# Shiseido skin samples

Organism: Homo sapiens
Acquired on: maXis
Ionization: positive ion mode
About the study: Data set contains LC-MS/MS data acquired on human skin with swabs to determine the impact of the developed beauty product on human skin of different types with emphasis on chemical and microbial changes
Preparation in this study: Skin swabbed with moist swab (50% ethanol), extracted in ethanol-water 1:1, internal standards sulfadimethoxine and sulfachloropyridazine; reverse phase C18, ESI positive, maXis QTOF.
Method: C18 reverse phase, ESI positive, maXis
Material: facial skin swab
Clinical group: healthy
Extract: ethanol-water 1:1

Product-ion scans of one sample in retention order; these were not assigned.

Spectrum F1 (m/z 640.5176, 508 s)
mz 640.5265 intens 100
mz 624.5143 intens 32
mz 623.5149 intens 17
mz 545.3677 intens 47
mz 535.4590 intens 23
mz 488.6706 intens 29
mz 481.2821 intens 27
mz 472.7479 intens 21
mz 424.7251 intens 18
mz 411.3626 intens 23
mz 404.8906 intens 33
mz 391.3235 intens 25
mz 335.2172 intens 26
mz 316.8567 intens 32
mz 299.7927 intens 32
mz 284.8104 intens 22
mz 266.8726 intens 33
mz 133.0864 intens 64
mz 114.1337 intens 19
mz 109.0991 intens 24
mz 101.0917 intens 21
mz 87.0347 intens 20

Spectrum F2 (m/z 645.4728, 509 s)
mz 643.5864 intens 100
mz 643.4719 intens 11
mz 643.3990 intens 14
mz 642.5573 intens 14
mz 640.4368 intens 19
mz 630.9360 intens 10
mz 624.9078 intens 23
mz 599.3935 intens 16
mz 581.4901 intens 23
mz 507.8205 intens 22
mz 502.6911 intens 16
mz 489.7605 intens 15
mz 403.3197 intens 15
mz 392.2986 intens 22
mz 391.3076 intens 45
mz 385.2274 intens 16
mz 364.8009 intens 11
mz 346.6586 intens 14
mz 342.7888 intens 19
mz 335.2254 intens 18
mz 171.0129 intens 18
mz 152.9983 intens 30

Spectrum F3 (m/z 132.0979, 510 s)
mz 132.0977 intens 81
mz 118.1528 intens 17
mz 112.0149 intens 28
mz 111.0160 intens 20
mz 87.1011 intens 28
mz 86.0941 intens 100

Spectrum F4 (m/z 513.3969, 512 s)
mz 510.5452 intens 30
mz 486.9066 intens 15
mz 452.8286 intens 49
mz 420.8206 intens 54
mz 382.6864 intens 21
mz 308.8152 intens 13
mz 303.0197 intens 38
mz 269.0417 intens 68
mz 259.1184 intens 100
mz 209.1272 intens 17
mz 190.9016 intens 93

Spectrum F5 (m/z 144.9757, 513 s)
mz 121.9668 intens 100

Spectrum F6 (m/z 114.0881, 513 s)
mz 114.0913 intens 100
mz 102.0098 intens 15

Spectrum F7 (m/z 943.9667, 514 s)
mz 940.8825 intens 61
mz 932.9815 intens 20
mz 872.5186 intens 73
mz 826.4200 intens 34
mz 786.5200 intens 82
mz 733.4142 intens 46
mz 707.4267 intens 51
mz 656.8975 intens 52
mz 549.6419 intens 72
mz 537.9301 intens 49
mz 499.2891 intens 66
mz 468.3795 intens 100
mz 383.1479 intens 55
mz 349.1278 intens 61
mz 208.2150 intens 64
mz 103.0754 intens 87

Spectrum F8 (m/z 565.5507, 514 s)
mz 549.3571 intens 6
mz 547.5697 intens 9
mz 490.7475 intens 10
mz 426.3436 intens 6
mz 371.0968 intens 12
mz 365.0165 intens 9
mz 361.2438 intens 6
mz 328.3323 intens 9
mz 327.3354 intens 11
mz 311.3111 intens 25
mz 310.3138 intens 100
mz 309.3210 intens 18
mz 299.3183 intens 12
mz 299.2949 intens 10
mz 294.1192 intens 5
mz 284.2759 intens 9
mz 283.2813 intens 10
mz 282.2834 intens 56
mz 281.3086 intens 10
mz 263.0695 intens 9
mz 230.9410 intens 7
mz 230.1026 intens 7

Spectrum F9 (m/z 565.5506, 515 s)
mz 563.4303 intens 6
mz 562.4262 intens 6
mz 549.4871 intens 7
mz 517.6863 intens 7
mz 458.7675 intens 7
mz 405.7718 intens 12
mz 399.2483 intens 8
mz 328.3437 intens 11
mz 327.3401 intens 7
mz 311.3095 intens 23
mz 310.3121 intens 100
mz 309.3290 intens 25
mz 299.3065 intens 16
mz 296.9483 intens 8
mz 282.7519 intens 7
mz 282.2798 intens 77
mz 281.2934 intens 19
mz 281.0160 intens 6
mz 226.9598 intens 9
mz 167.0330 intens 14
mz 159.1351 intens 8
mz 138.9569 intens 8

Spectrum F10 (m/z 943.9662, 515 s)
mz 941.6654 intens 21
mz 932.9467 intens 51
mz 927.2772 intens 60
mz 895.9005 intens 69
mz 805.1712 intens 63
mz 773.1073 intens 76
mz 730.8375 intens 51
mz 665.5765 intens 79
mz 632.6816 intens 39
mz 616.6667 intens 40
mz 572.1368 intens 21
mz 546.6465 intens 48
mz 524.9108 intens 79
mz 488.6603 intens 63
mz 483.7623 intens 39
mz 399.7887 intens 85
mz 367.2780 intens 29
mz 359.2819 intens 97
mz 237.1493 intens 49
mz 184.8854 intens 83
mz 178.1302 intens 78
mz 144.0683 intens 100

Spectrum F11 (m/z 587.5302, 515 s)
mz 585.4544 intens 54
mz 585.2076 intens 16
mz 571.5275 intens 41
mz 569.3628 intens 52
mz 567.4995 intens 38
mz 420.8806 intens 65
mz 400.8100 intens 44
mz 393.2993 intens 66
mz 382.9395 intens 59
mz 344.8074 intens 54
mz 333.2214 intens 83
mz 323.1300 intens 67
mz 263.1660 intens 92
mz 253.2386 intens 17
mz 248.8598 intens 50
mz 212.1394 intens 86
mz 199.1358 intens 66
mz 190.9044 intens 58
mz 162.0564 intens 100

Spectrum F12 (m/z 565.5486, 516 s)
mz 563.3958 intens 7
mz 515.9596 intens 6
mz 506.3316 intens 7
mz 424.1953 intens 8
mz 418.7421 intens 6
mz 400.7292 intens 8
mz 396.9343 intens 7
mz 342.8187 intens 6
mz 328.3400 intens 10
mz 327.3383 intens 19
mz 325.3359 intens 8
mz 312.3173 intens 6
mz 311.3179 intens 17
mz 310.3143 intens 63
mz 309.3176 intens 6
mz 300.3076 intens 6
mz 299.3062 intens 34
mz 283.2774 intens 17
mz 282.2802 intens 100
mz 281.2991 intens 35
mz 134.9971 intens 6
mz 106.0289 intens 9

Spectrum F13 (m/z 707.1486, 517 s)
mz 705.5073 intens 41
mz 703.2003 intens 82
mz 688.5293 intens 47
mz 662.6561 intens 53
mz 575.8416 intens 61
mz 539.6198 intens 69
mz 522.6602 intens 72
mz 494.7732 intens 92
mz 450.2821 intens 41
mz 448.2287 intens 77
mz 427.3519 intens 75
mz 362.3354 intens 87
mz 362.0394 intens 88
mz 357.0757 intens 68
mz 341.0130 intens 40
mz 335.1955 intens 64
mz 301.0500 intens 57
mz 299.0802 intens 60
mz 281.0514 intens 68
mz 216.1124 intens 70
mz 162.9080 intens 53
mz 147.1090 intens 100

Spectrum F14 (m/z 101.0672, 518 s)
mz 101.1134 intens 11
mz 101.0704 intens 100
mz 100.1124 intens 24
mz 100.0806 intens 3

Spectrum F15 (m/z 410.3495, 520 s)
mz 346.8284 intens 16
mz 317.2445 intens 18
mz 315.7643 intens 5
mz 242.1109 intens 18
mz 242.0515 intens 30
mz 235.2132 intens 3
mz 232.0118 intens 5
mz 204.0835 intens 16
mz 180.7797 intens 5
mz 131.0529 intens 20
mz 130.0509 intens 100
mz 85.0989 intens 9

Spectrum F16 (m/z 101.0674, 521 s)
mz 101.0890 intens 20
mz 101.0702 intens 100

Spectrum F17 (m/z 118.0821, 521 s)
mz 118.1141 intens 14
mz 118.0863 intens 100

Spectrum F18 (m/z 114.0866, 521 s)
mz 114.0915 intens 100
mz 114.0547 intens 22

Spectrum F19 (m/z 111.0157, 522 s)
mz 109.0192 intens 100
mz 106.0145 intens 68

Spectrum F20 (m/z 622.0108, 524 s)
mz 620.4888 intens 84
mz 598.4585 intens 48
mz 582.0985 intens 41
mz 540.0074 intens 45
mz 478.0874 intens 65
mz 477.9872 intens 87
mz 476.0058 intens 45
mz 455.9928 intens 70
mz 447.2802 intens 45
mz 413.9803 intens 62
mz 393.9808 intens 60
mz 350.9376 intens 43
mz 331.9518 intens 60
mz 313.1957 intens 41
mz 289.9503 intens 41
mz 284.8155 intens 49
mz 282.8714 intens 54
mz 245.9360 intens 60
mz 221.1167 intens 43
mz 190.9097 intens 100
mz 182.9682 intens 46
mz 145.1152 intens 57

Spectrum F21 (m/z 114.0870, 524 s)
mz 114.0908 intens 100
mz 100.0026 intens 9
mz 86.0577 intens 16

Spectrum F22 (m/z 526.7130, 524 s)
mz 523.5909 intens 10
mz 491.1689 intens 22
mz 480.7394 intens 5
mz 411.2682 intens 20
mz 393.3602 intens 23
mz 346.8129 intens 26
mz 324.8029 intens 22
mz 208.9099 intens 23
mz 201.1128 intens 33
mz 190.9013 intens 100

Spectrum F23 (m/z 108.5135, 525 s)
mz 99.5114 intens 100

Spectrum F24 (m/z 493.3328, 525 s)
mz 491.4569 intens 49
mz 490.3107 intens 70
mz 477.2780 intens 13
mz 465.7177 intens 14
mz 457.4058 intens 30
mz 399.7979 intens 54
mz 381.8123 intens 57
mz 349.2364 intens 30
mz 328.2484 intens 68
mz 327.2561 intens 100
mz 324.9279 intens 62
mz 293.8964 intens 12
mz 220.8471 intens 52
mz 197.2415 intens 67
mz 167.0332 intens 65

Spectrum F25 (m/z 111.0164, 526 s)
mz 99.9991 intens 68
mz 99.9776 intens 100

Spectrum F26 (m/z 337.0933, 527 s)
mz 337.0962 intens 100
mz 335.1826 intens 16
mz 311.7827 intens 5
mz 237.1821 intens 27
mz 215.1291 intens 4
mz 190.8960 intens 12
mz 181.0949 intens 35
mz 117.0548 intens 5
mz 80.9421 intens 11

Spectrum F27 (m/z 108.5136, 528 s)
mz 90.5070 intens 100

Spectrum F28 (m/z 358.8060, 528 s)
mz 357.1768 intens 35
mz 356.8982 intens 43
mz 351.8381 intens 27
mz 339.2547 intens 27
mz 325.7306 intens 9
mz 322.7995 intens 28
mz 296.0140 intens 30
mz 292.8651 intens 5
mz 241.0881 intens 50
mz 226.2224 intens 51
mz 209.9090 intens 38
mz 204.9200 intens 38
mz 195.9047 intens 9
mz 190.9013 intens 100

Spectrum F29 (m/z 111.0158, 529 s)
mz 100.0146 intens 100

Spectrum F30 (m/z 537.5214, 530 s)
mz 535.2289 intens 5
mz 532.1480 intens 4
mz 522.4919 intens 5
mz 499.2672 intens 13
mz 402.9083 intens 6
mz 400.9910 intens 4
mz 366.1542 intens 4
mz 362.8208 intens 6
mz 311.1179 intens 7
mz 299.3037 intens 17
mz 298.9576 intens 6
mz 285.0291 intens 4
mz 284.2761 intens 6
mz 283.3319 intens 9
mz 283.3013 intens 6
mz 282.2795 intens 100
mz 281.2944 intens 24
mz 253.0427 intens 8
mz 193.1425 intens 6
mz 133.1024 intens 6
mz 109.0741 intens 8
mz 90.9743 intens 6

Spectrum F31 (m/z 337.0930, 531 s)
mz 335.2674 intens 90
mz 335.2281 intens 90
mz 335.1946 intens 77
mz 322.2631 intens 76
mz 295.0957 intens 71
mz 279.1489 intens 27
mz 251.1429 intens 14
mz 245.0510 intens 100
mz 236.1391 intens 99
mz 209.8999 intens 23
mz 190.8966 intens 77

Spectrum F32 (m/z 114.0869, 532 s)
mz 114.0909 intens 100
mz 78.9280 intens 13

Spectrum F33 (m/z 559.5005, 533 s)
mz 557.5649 intens 44
mz 557.4177 intens 38
mz 549.3077 intens 55
mz 541.3847 intens 48
mz 442.3203 intens 80
mz 395.2043 intens 46
mz 371.8865 intens 100
mz 347.1028 intens 57
mz 342.7815 intens 44
mz 302.2079 intens 74
mz 258.0073 intens 47
mz 190.8955 intens 96
mz 127.0368 intens 50

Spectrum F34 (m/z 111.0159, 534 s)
mz 108.5158 intens 57
mz 100.5109 intens 62
mz 99.5116 intens 100
mz 90.5070 intens 50

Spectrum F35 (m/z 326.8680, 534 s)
mz 325.3383 intens 41
mz 325.2668 intens 72
mz 305.9042 intens 49
mz 304.6923 intens 57
mz 303.9113 intens 43
mz 302.9214 intens 42
mz 286.1980 intens 40
mz 279.9180 intens 53
mz 274.3074 intens 14
mz 261.8995 intens 32
mz 251.9099 intens 65
mz 245.8750 intens 50
mz 244.8427 intens 19
mz 242.0564 intens 45
mz 169.0500 intens 74
mz 158.9624 intens 40
mz 116.9723 intens 100
mz 90.9758 intens 47

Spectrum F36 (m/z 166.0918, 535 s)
mz 150.0901 intens 48
mz 125.0792 intens 100
mz 124.0879 intens 85
mz 121.9658 intens 61
mz 93.0478 intens 61

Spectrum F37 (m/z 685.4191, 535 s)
mz 665.4484 intens 35
mz 639.3018 intens 40
mz 622.5870 intens 44
mz 583.3289 intens 44
mz 559.5510 intens 57
mz 559.3413 intens 57
mz 558.6755 intens 54
mz 554.3531 intens 50
mz 515.8287 intens 68
mz 514.9722 intens 38
mz 504.8128 intens 69
mz 497.2777 intens 26
mz 410.8614 intens 54
mz 390.3395 intens 36
mz 383.1350 intens 100
mz 383.0561 intens 57
mz 306.8119 intens 24
mz 296.2392 intens 41
mz 200.8855 intens 81
mz 193.2458 intens 33
mz 191.8979 intens 47
mz 190.9002 intens 55

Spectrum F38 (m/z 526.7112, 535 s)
mz 524.9860 intens 14
mz 524.4204 intens 16
mz 511.1838 intens 17
mz 357.1337 intens 13
mz 313.1129 intens 11
mz 295.0647 intens 25
mz 288.8831 intens 13
mz 258.2419 intens 17
mz 246.1039 intens 13
mz 215.0378 intens 15
mz 208.9108 intens 20
mz 200.1103 intens 15
mz 191.8994 intens 15
mz 190.8988 intens 100
mz 184.8877 intens 15

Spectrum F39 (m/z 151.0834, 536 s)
mz 117.8489 intens 18
mz 110.0977 intens 100

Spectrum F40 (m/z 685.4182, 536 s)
mz 683.0142 intens 34
mz 665.4755 intens 100
mz 613.5016 intens 31
mz 588.7971 intens 38
mz 555.2910 intens 40
mz 547.0133 intens 47
mz 522.6926 intens 48
mz 515.3488 intens 45
mz 497.2642 intens 57
mz 414.2396 intens 74
mz 383.1289 intens 51
mz 349.1954 intens 45
mz 338.9483 intens 34
mz 323.2086 intens 50
mz 321.2444 intens 36
mz 209.1611 intens 41
mz 208.9108 intens 51
mz 198.8649 intens 57
mz 190.9022 intens 45
mz 188.9050 intens 38
mz 147.0995 intens 34
mz 115.0744 intens 52

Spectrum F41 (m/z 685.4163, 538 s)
mz 682.9411 intens 92
mz 665.5023 intens 47
mz 665.4496 intens 100
mz 644.5914 intens 39
mz 552.3401 intens 49
mz 515.3570 intens 56
mz 461.1850 intens 51
mz 448.0240 intens 42
mz 447.2916 intens 64
mz 379.9784 intens 52
mz 359.0334 intens 37
mz 355.0858 intens 39
mz 348.9664 intens 42
mz 331.2909 intens 47
mz 328.0891 intens 55
mz 311.3175 intens 43
mz 301.1139 intens 62
mz 300.1383 intens 43
mz 298.2402 intens 51
mz 243.8438 intens 57
mz 223.0855 intens 79
mz 190.8990 intens 97

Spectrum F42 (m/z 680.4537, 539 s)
mz 674.4614 intens 7
mz 664.4747 intens 27
mz 664.4491 intens 24
mz 663.4560 intens 100
mz 643.5209 intens 11
mz 635.4165 intens 6
mz 634.8112 intens 9
mz 607.3832 intens 20
mz 564.6480 intens 9
mz 552.3522 intens 9
mz 552.3219 intens 9
mz 551.3306 intens 28
mz 516.7033 intens 9
mz 496.2682 intens 6
mz 495.2657 intens 27
mz 440.2311 intens 11
mz 439.2020 intens 53
mz 383.1431 intens 16
mz 327.0781 intens 23
mz 307.1099 intens 6
mz 285.8248 intens 9
mz 243.1797 intens 12

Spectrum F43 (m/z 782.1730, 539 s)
mz 780.0146 intens 88
mz 778.2284 intens 77
mz 719.4572 intens 100
mz 663.4522 intens 73
mz 651.7382 intens 64
mz 545.3647 intens 74
mz 521.1395 intens 68
mz 446.1338 intens 66
mz 442.6990 intens 54
mz 430.1057 intens 58
mz 408.0774 intens 57
mz 374.1206 intens 56
mz 371.0945 intens 64
mz 359.0693 intens 61
mz 353.2231 intens 60
mz 342.7757 intens 74
mz 299.0897 intens 89
mz 299.0608 intens 76
mz 283.0291 intens 68
mz 124.0892 intens 76
mz 115.0740 intens 57
mz 101.1141 intens 84

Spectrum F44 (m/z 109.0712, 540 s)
mz 93.0339 intens 100

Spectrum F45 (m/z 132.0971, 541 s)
mz 132.0975 intens 100
mz 116.9681 intens 17
mz 86.0967 intens 73

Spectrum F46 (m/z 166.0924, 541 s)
mz 166.0948 intens 100
mz 126.0812 intens 25
mz 124.0850 intens 21
mz 121.0727 intens 31

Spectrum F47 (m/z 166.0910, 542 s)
mz 148.1033 intens 77
mz 141.0652 intens 100
mz 125.0793 intens 94
mz 124.0912 intens 95
mz 108.0322 intens 75

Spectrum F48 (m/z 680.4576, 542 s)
mz 664.4523 intens 36
mz 663.4491 intens 100
mz 620.4217 intens 6
mz 608.3895 intens 15
mz 607.4349 intens 6
mz 607.3873 intens 28
mz 552.3279 intens 15
mz 551.3538 intens 10
mz 551.3136 intens 11
mz 496.2538 intens 7
mz 495.2610 intens 32
mz 444.3117 intens 8
mz 440.2061 intens 7
mz 439.1889 intens 12
mz 417.0187 intens 6
mz 408.7592 intens 9
mz 387.2493 intens 6
mz 383.1397 intens 10
mz 360.7885 intens 7
mz 327.0732 intens 7
mz 178.1091 intens 11
mz 175.1297 intens 10

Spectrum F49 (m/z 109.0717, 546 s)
mz 109.5106 intens 17
mz 109.0735 intens 100

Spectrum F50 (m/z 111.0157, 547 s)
mz 98.9598 intens 83
mz 85.0395 intens 100
mz 84.0436 intens 69

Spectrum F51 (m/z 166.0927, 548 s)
mz 125.0825 intens 100
mz 124.0856 intens 84
mz 107.9665 intens 55

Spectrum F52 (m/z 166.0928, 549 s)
mz 148.0846 intens 46
mz 126.0672 intens 100
mz 125.0914 intens 70
mz 124.0848 intens 49
mz 88.0844 intens 15
mz 80.9474 intens 53

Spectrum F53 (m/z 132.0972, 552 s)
mz 121.0226 intens 52
mz 116.9767 intens 52
mz 115.9605 intens 7
mz 111.0181 intens 68
mz 109.0543 intens 6
mz 86.0956 intens 100

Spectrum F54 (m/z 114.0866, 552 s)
mz 114.0908 intens 100
mz 114.0456 intens 12
mz 113.0742 intens 15

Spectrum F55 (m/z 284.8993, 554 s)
mz 283.2011 intens 81
mz 280.8962 intens 51
mz 260.0736 intens 69
mz 257.9770 intens 17
mz 246.9018 intens 51
mz 243.8848 intens 91
mz 233.8936 intens 87
mz 228.2258 intens 88
mz 226.8966 intens 100
mz 220.8709 intens 64
mz 176.1784 intens 38
mz 164.0851 intens 70
mz 82.9408 intens 98

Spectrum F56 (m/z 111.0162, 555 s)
mz 97.0069 intens 100

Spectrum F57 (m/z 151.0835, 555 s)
mz 151.0853 intens 100
mz 135.0535 intens 19
mz 133.9383 intens 22
mz 118.9672 intens 17

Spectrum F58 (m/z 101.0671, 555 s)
mz 101.0690 intens 100

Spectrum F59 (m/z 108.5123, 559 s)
mz 108.0783 intens 100

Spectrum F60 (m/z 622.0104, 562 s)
mz 620.4347 intens 100
mz 602.4995 intens 50
mz 601.5280 intens 47
mz 504.8291 intens 48
mz 477.9978 intens 55
mz 453.7267 intens 51
mz 451.9959 intens 60
mz 379.1670 intens 57
mz 375.9470 intens 40
mz 374.9687 intens 43
mz 373.9656 intens 47
mz 332.9560 intens 41
mz 286.1169 intens 54
mz 284.9065 intens 49
mz 284.8128 intens 62
mz 282.9267 intens 51
mz 266.0768 intens 43
mz 244.9136 intens 70
mz 213.0438 intens 74
mz 190.9057 intens 49
mz 148.9317 intens 53
mz 122.0830 intens 52
